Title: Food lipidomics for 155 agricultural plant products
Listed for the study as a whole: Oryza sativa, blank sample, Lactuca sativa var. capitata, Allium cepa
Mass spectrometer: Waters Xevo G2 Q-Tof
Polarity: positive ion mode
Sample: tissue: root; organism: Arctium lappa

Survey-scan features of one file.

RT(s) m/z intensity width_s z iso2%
314 1572.112 3.3e2 2 - -
314 171.149 3.1e2 4 - -
314 1000.755 8.7e2 6 - -
314 1017.759 7.5e2 4 - -
314 1000.715 5.7e2 4 - -
314 781.586 3.8e2 5 - -
314 951.602 3.6e2 4 - -
315 427.381 3.3e2 4 - -
315 786.594 7.6e2 4 - -
315 799.592 5.1e2 5 - -
315 788.633 4.7e2 3 - -
315 692.522 3.2e2 5 - -
315 872.726 3.1e2 5 - -
316 781.544 8.2e2 6 - -
316 712.506 5.1e2 3 - -
316 883.648 3.6e2 5 - -
316 799.618 2.7e2 6 - -
316 892.549 8.7e2 7 - -
316 636.568 5.3e2 4 - -
316 903.760 4.7e2 4 - -
316 868.693 4.4e2 4 - -
317 872.703 8.5e2 4 - -
317 924.711 3.7e2 3 - -
317 757.578 3.1e2 5 - -
318 445.372 7.4e2 4 - -
318 856.636 4.8e2 6 - -
318 931.748 3.3e2 4 - -
318 1018.741 3.0e2 4 - -
318 190.959 9.1e2 14 - -
318 871.565 4.2e2 3 1 -
318 869.596 3.0e2 4 - -
318 788.601 2.9e2 5 - -
319 815.642 8.9e2 4 - -
319 624.550 6.7e2 3 1 -
319 155.113 2.9e2 4 - -
319 171.146 2.9e2 5 - -
319 925.738 2.7e2 5 - -
319 673.472 2.7e2 3 - -
319 760.578 8.3e2 8 - -
319 1000.738 3.4e2 2 - -
319 834.600 3.3e2 3 - -
319 1049.707 8.1e2 2 - -
319 855.665 4.8e2 2 - -
319 586.535 4.5e2 2 - -
319 840.677 3.7e2 3 - -
319 129.101 3.5e2 3 - -
319 924.720 3.6e2 2 - -
319 429.370 3.4e2 3 - -
320 149.932 8.8e2 8 - -
320 207.162 4.3e2 2 - -
320 167.038 3.3e2 2 - -
320 873.635 3.2e2 3 - -
320 870.729 3.0e2 2 - -
320 692.587 2.7e2 6 - -
320 171.149 5.2e2 1 - -
320 688.493 4.1e2 3 - -
320 149.025 7.5e2 4 - -
320 1044.743 6.4e2 1 - -
320 662.569 8.2e2 5 - -
320 786.598 7.6e2 3 - -
320 870.624 7.2e2 2 - -
320 586.543 5.9e2 2 - -
320 856.694 4.8e2 2 - -
320 842.654 4.3e2 2 - -
320 893.505 3.8e2 1 - -
321 169.134 4.7e2 6 - -
321 392.283 5.2e2 8 - -
321 601.519 2.9e2 3 - -
321 853.663 8.9e2 3 - -
321 691.503 5.1e2 3 - -
321 894.572 5.0e2 2 - -
321 687.195 3.5e2 2 - -
321 719.471 2.8e2 2 - -
322 852.674 8.6e2 4 - -
322 656.616 7.1e2 6 1 -
322 624.559 5.4e2 2 - -
322 784.573 4.8e2 4 - -
322 841.682 3.2e2 2 - -
322 844.596 5.2e2 1 - -
322 687.203 5.0e2 3 - -
322 151.119 3.3e2 1 - -
322 716.525 8.4e2 2 - -
322 651.573 3.9e2 2 - -
322 697.470 3.6e2 2 - -
322 892.538 8.4e2 4 - -
322 756.562 6.7e2 2 - -
322 170.134 3.6e2 2 - -
322 589.521 3.2e2 2 - -
323 757.557 7.9e2 3 - -
323 612.549 3.5e2 2 - -
323 650.580 3.3e2 3 - -
323 870.635 7.6e2 2 - -
323 784.591 5.9e2 2 - -
323 850.667 4.9e2 2 - -
323 756.524 4.9e2 4 - -
323 893.550 8.4e2 1 - -
323 712.500 6.1e2 3 - -
323 190.961 8.9e2 3 - -
323 391.275 7.3e2 2 - -
323 338.347 3.7e2 2 - -
323 713.489 3.3e2 4 - -
324 856.649 8.0e2 2 - -
324 149.026 6.9e2 3 - -
324 786.593 5.3e2 5 - -
324 169.137 4.8e2 4 - -
324 149.022 7.1e2 2 - -
324 850.680 7.1e2 3 - -
324 844.611 6.0e2 2 - -
324 207.160 3.0e2 2 - -
324 673.472 5.6e2 2 - -
324 697.494 3.1e2 2 - -
325 856.674 8.5e2 4 - -
325 756.575 4.3e2 4 - -
325 856.598 3.8e2 4 - -
325 125.110 3.4e2 4 - -
325 666.635 8.2e2 5 - -
325 756.553 7.4e2 4 - -
325 868.673 6.2e2 6 - -
325 977.755 4.5e2 2 - -
325 640.612 3.0e2 3 - -
325 722.665 8.0e2 1 - -
325 691.503 5.2e2 1 - -
325 894.558 3.8e2 2 - -
325 691.603 3.2e2 1 - -
325 924.720 4.3e2 4 - -
325 691.518 3.5e2 4 - -
326 894.540 6.1e2 5 - -
326 118.088 4.8e2 1 - -
326 666.659 4.2e2 2 - -
326 392.285 3.9e2 5 - -
326 893.557 3.8e2 3 - -
326 726.671 3.3e2 3 - -
326 147.929 7.4e2 1 - -
326 844.623 6.0e2 3 - -
326 784.579 4.6e2 2 - -
326 857.644 4.1e2 2 - -
326 723.691 3.3e2 3 - -
326 760.573 3.2e2 3 - -
326 697.473 2.8e2 2 - -
326 787.604 2.8e2 2 - -
326 976.737 5.5e2 4 - -
326 650.585 4.8e2 3 - -
327 670.624 9.0e2 4 - -
327 688.476 5.6e2 3 - -
327 686.610 5.3e2 3 - -
327 976.724 5.2e2 2 - -
327 639.616 6.7e2 5 - -
327 722.677 6.6e2 3 - -
327 857.689 6.2e2 2 - -
327 612.550 3.9e2 4 - -
327 813.643 3.7e2 2 - -
327 689.504 3.5e2 3 - -
327 716.506 2.9e2 3 - -
328 690.472 5.1e2 3 - -
328 859.634 3.9e2 4 - -
328 846.644 3.3e2 2 - -
328 977.728 3.1e2 3 - -
328 1019.769 9.3e2 5 - -
328 566.538 4.3e2 3 - -
328 712.476 7.8e2 5 - -
328 697.648 6.8e2 1 - -
328 783.585 5.8e2 3 - -
328 149.927 4.6e2 1 - -
328 894.520 4.0e2 2 - -
328 695.468 3.5e2 1 - -
328 713.500 3.3e2 5 - -
328 871.622 7.4e2 4 - -
328 1024.717 4.3e2 2 - -
328 171.149 3.9e2 3 - -
328 797.720 3.2e2 2 - -
328 755.685 2.8e2 6 - -
328 577.521 2.7e2 2 - -
329 839.633 7.7e2 5 - -
329 858.609 6.6e2 2 - -
329 695.659 4.6e2 2 - -
329 892.528 4.2e2 2 - -
329 845.591 4.2e2 3 1 -
329 781.541 3.7e2 3 - -
329 872.595 2.7e2 2 - -
329 881.705 4.1e2 4 - -
329 812.615 9.4e2 6 1 82
329 893.537 5.6e2 2 - -
329 880.667 5.6e2 2 - -
329 1024.752 3.2e2 3 - -
330 1061.823 3.2e2 2 - -
330 845.617 8.2e2 2 - -
330 183.143 7.3e2 2 - -
330 868.670 5.1e2 2 - -
330 1059.765 4.9e2 5 - -
330 696.649 4.5e2 2 - -
330 599.499 4.4e2 3 - -
330 871.562 4.0e2 1 - -
330 1064.725 3.6e2 3 - -
330 1020.804 3.3e2 5 - -
330 742.539 2.8e2 4 - -
330 188.959 6.5e2 7 - -
330 1021.774 4.4e2 3 - -
330 1059.787 3.5e2 2 1 -
330 783.604 2.9e2 4 - -
331 1058.769 7.4e2 4 - -
331 893.554 6.2e2 4 - -
331 507.428 6.0e2 4 - -
331 784.582 4.7e2 9 - -
331 392.285 4.3e2 5 - -
331 697.487 3.6e2 6 - -
331 848.603 6.4e2 5 - -
331 781.569 5.8e2 5 - -
331 279.159 5.4e2 3 - -
331 714.482 5.2e2 4 - -
331 691.502 4.7e2 6 1 -
331 171.150 4.3e2 4 - -
332 169.134 6.7e2 4 - -
332 1063.742 3.4e2 4 - -
333 849.604 6.0e2 5 - -
333 829.612 4.6e2 2 - -
333 167.033 3.7e2 9 - -
333 872.614 2.9e2 4 - -
333 688.488 5.9e2 4 - -
334 760.583 4.0e2 4 - -
334 779.532 3.5e2 2 - -
334 873.657 3.3e2 4 - -
334 786.595 2.8e2 2 - -
335 848.615 8.2e2 6 1 -
335 450.359 6.8e2 2 - -
335 715.515 5.7e2 3 - -
335 857.614 3.8e2 3 - -
335 757.560 2.8e2 4 - -
335 882.704 3.7e2 9 - -
335 680.608 3.4e2 2 - -
335 815.627 2.9e2 2 - -
335 870.604 9.3e2 2 - -
335 118.087 6.2e2 2 - -
335 716.527 5.0e2 3 - -
335 697.471 4.7e2 2 - -
335 872.636 4.5e2 2 - -
335 871.687 4.0e2 2 - -
336 872.646 8.9e2 2 - -
336 892.523 4.0e2 5 - -
336 828.704 6.6e2 3 - -
336 884.642 5.8e2 2 - -
336 781.553 4.9e2 2 - -
336 894.536 4.4e2 3 - -
336 850.673 3.2e2 2 - -
336 664.569 2.8e2 2 - -
336 603.542 5.1e2 4 - -
336 829.694 4.8e2 1 - -
336 575.513 4.5e2 1 - -
336 927.743 3.6e2 5 1 -
336 780.530 5.1e2 1 - -
336 926.762 5.0e2 4 - -
336 676.569 2.9e2 1 - -
337 871.627 4.4e2 5 - -
337 695.470 3.7e2 2 - -
337 844.645 2.9e2 2 - -
337 149.024 8.4e2 9 - -
337 926.742 6.4e2 4 - -
337 599.492 4.8e2 3 - -
337 838.622 3.8e2 2 - -
337 155.118 3.3e2 2 - -
337 840.682 3.1e2 5 - -
337 638.556 2.9e2 3 - -
337 640.574 2.9e2 2 - -
337 946.566 7.4e2 1 - -
337 842.712 7.2e2 5 - -
337 713.504 3.8e2 2 - -
337 924.693 3.1e2 5 - -
337 671.634 2.9e2 5 - -
338 188.965 6.9e2 4 - -
338 757.538 3.7e2 4 - -
338 695.463 3.3e2 3 - -
338 882.714 5.0e2 7 1 -
338 712.471 4.4e2 4 - -
338 871.706 4.1e2 6 - -
338 884.670 3.5e2 5 - -
338 943.545 3.3e2 2 - -
338 944.555 3.2e2 6 - -
339 860.653 7.6e2 9 - -
339 915.561 5.7e2 8 - -
339 875.613 5.6e2 4 - -
339 715.521 4.4e2 5 - -
339 924.735 4.1e2 5 - -
339 778.531 3.0e2 6 - -
339 171.149 2.9e2 7 - -
340 859.570 5.4e2 5 - -
340 871.567 5.0e2 6 - -
340 896.733 4.5e2 5 1 -
340 736.688 3.0e2 7 - -
341 737.699 5.7e2 4 - -
341 995.772 5.5e2 5 - -
341 925.717 3.8e2 6 - -
341 653.591 2.8e2 4 - -
341 979.748 7.9e2 6 - -
341 740.690 7.4e2 7 1 -
341 741.701 6.6e2 5 - -
341 844.575 4.8e2 4 - -
341 873.630 4.7e2 5 - -
341 716.494 4.5e2 6 - -
342 828.655 5.8e2 5 - -
342 916.570 4.9e2 7 - -
342 769.703 4.8e2 4 - -
342 927.728 3.4e2 5 - -
342 1000.731 2.9e2 4 - -
343 740.669 7.2e2 6 - -
343 866.657 6.7e2 7 - -
343 943.539 5.8e2 4 - -
343 882.674 5.2e2 5 - -
343 710.462 3.5e2 4 - -
344 883.706 3.2e2 3 - -
344 872.652 9.0e2 3 - -
344 188.961 6.5e2 2 - -
344 691.493 5.8e2 7 - -
344 167.033 2.8e2 2 - -
344 783.567 6.9e2 10 - -
344 852.643 6.3e2 3 1 -
344 816.683 5.7e2 5 - -
344 894.672 4.1e2 2 - -
345 862.619 5.0e2 4 - -
345 894.702 5.0e2 6 - -
345 893.554 4.4e2 5 - -
345 575.494 3.7e2 4 - -
345 927.739 3.4e2 5 - -
345 778.547 3.2e2 3 - -
345 713.485 3.1e2 8 - -
345 847.650 5.6e2 4 - -
345 858.619 4.1e2 13 - -
345 869.576 3.7e2 3 - -
345 716.527 8.2e2 3 - -
345 1047.783 4.3e2 3 1 -
345 867.653 3.7e2 4 - -
345 784.568 2.9e2 5 - -
346 852.653 4.6e2 2 - -
346 188.955 4.2e2 6 - -
346 171.152 4.1e2 2 - -
346 895.715 2.7e2 6 - -
346 756.548 8.7e2 9 - -
346 691.512 4.5e2 3 - -
346 279.158 2.9e2 4 - -
346 759.572 8.1e2 13 - -
346 933.558 3.8e2 3 - -
346 864.628 3.6e2 5 - -
346 1051.756 3.3e2 3 - -
346 786.608 3.3e2 3 - -
347 857.667 7.2e2 1 - -
347 690.530 6.3e2 3 - -
347 871.616 6.1e2 4 - -
347 1047.760 5.2e2 3 - -
347 170.122 4.8e2 4 - -
347 836.617 4.7e2 3 - -
347 926.756 4.3e2 5 - -
347 183.148 2.7e2 7 - -
348 863.634 5.8e2 4 - -
348 692.527 3.6e2 3 - -
348 383.370 3.3e2 4 - -
348 933.538 3.3e2 3 1 -
348 129.103 3.0e2 7 - -
348 847.638 8.8e2 6 - -
348 383.362 4.5e2 4 - -
348 864.614 3.3e2 2 - -
348 885.629 3.1e2 3 - -
349 688.497 4.2e2 2 - -
349 831.677 4.0e2 5 - -
349 898.708 3.9e2 2 - -
349 932.552 3.8e2 4 - -
349 155.115 3.6e2 4 - -
349 188.958 7.1e2 12 - -
349 167.033 6.9e2 2 - -
349 886.706 3.4e2 4 - -
349 946.542 3.4e2 1 - -
349 1095.822 2.8e2 3 - -
349 863.619 4.4e2 3 - -
349 847.654 7.0e2 2 1 -
349 943.554 4.3e2 3 - -
349 926.736 3.2e2 1 - -
349 234.054 2.8e2 3 - -
350 691.521 4.3e2 2 - -
350 887.588 3.9e2 5 - -
350 695.463 3.7e2 2 - -
350 760.560 3.5e2 8 - -
350 857.699 5.2e2 2 - -
350 118.086 4.0e2 1 - -
350 128.105 3.7e2 4 - -
350 876.629 3.1e2 1 - -
350 1094.832 2.7e2 3 - -
350 859.640 9.2e2 2 - -
350 169.134 7.6e2 4 - -
350 893.532 4.2e2 4 - -
351 896.735 5.3e2 2 - -
351 575.511 5.2e2 2 - -
351 781.534 4.4e2 2 - -
351 392.285 4.4e2 4 - -
351 863.601 2.7e2 2 - -
351 895.526 3.8e2 2 - -
351 1057.726 3.2e2 2 - -
351 714.481 7.1e2 3 - -
351 880.663 5.4e2 2 - -
351 716.513 5.4e2 3 - -
351 928.766 5.0e2 2 - -
351 781.569 4.0e2 3 - -
351 875.620 3.3e2 2 - -
351 690.492 7.8e2 2 - -
